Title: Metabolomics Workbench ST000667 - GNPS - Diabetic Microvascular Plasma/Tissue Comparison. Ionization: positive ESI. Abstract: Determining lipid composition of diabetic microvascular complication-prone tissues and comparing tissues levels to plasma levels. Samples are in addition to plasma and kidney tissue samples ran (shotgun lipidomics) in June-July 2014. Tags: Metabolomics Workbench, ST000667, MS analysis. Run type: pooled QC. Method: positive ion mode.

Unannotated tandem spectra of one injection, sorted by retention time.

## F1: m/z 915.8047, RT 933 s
59.0623; 8 / 253.0913; 8 / 721.5035; 28 / 721.5554; 6 / 915.8058; 100

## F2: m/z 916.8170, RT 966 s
59.0637; 3 / 253.0867; 8 / 722.4944; 18 / 829.5586; 33 / 839.4623; 4 / 839.4889; 2 / 851.5251; 6 / 856.5208; 14 / 881.5798; 10 / 916.8076; 100

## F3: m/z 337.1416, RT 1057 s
59.0629; 30 / 128.9531; 16 / 143.1188; 10 / 186.9948; 6 / 201.0462; 23 / 216.9487; 12 / 250.9517; 7 / 254.9857; 9 / 279.0930; 100 / 337.1443; 43

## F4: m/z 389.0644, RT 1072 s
116.9685; 31 / 134.9785; 5 / 195.0363; 100 / 371.0537; 20 / 389.0643; 7

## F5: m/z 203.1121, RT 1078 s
82.9994; 54 / 101.0091; 100 / 119.0207; 23 / 143.0192; 17 / 143.0562; 36 / 161.0298; 8 / 161.0664; 24 / 203.1093; 24

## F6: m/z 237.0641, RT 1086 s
88.9379; 6 / 98.9763; 21 / 116.9685; 100 / 134.9787; 9 / 158.9961; 8 / 159.0339; 5 / 195.0362; 80

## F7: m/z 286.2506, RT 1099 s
59.0632; 100 / 165.0073; 4 / 184.9926; 5 / 233.1851; 7 / 251.1992; 26 / 269.2099; 27 / 269.2440; 17 / 286.2477; 38

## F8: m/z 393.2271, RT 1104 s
149.0246; 84 / 167.0325; 13 / 195.0359; 26 / 216.9476; 63 / 332.9290; 25 / 332.9614; 33 / 333.0845; 11 / 374.9375; 100 / 376.2595; 27 / 393.2213; 49

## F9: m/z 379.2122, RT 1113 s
149.0243; 8 / 172.9438; 11 / 214.9534; 100 / 232.9649; 24 / 256.9641; 30 / 257.0002; 6 / 258.9527; 28 / 274.9754; 9 / 275.0120; 12 / 319.0033; 9

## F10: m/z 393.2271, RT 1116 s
149.0238; 100 / 195.0364; 20 / 216.9505; 49 / 271.9410; 15 / 272.9434; 11 / 290.9192; 10 / 332.9594; 35 / 374.9141; 15 / 374.9354; 47 / 376.2597; 32
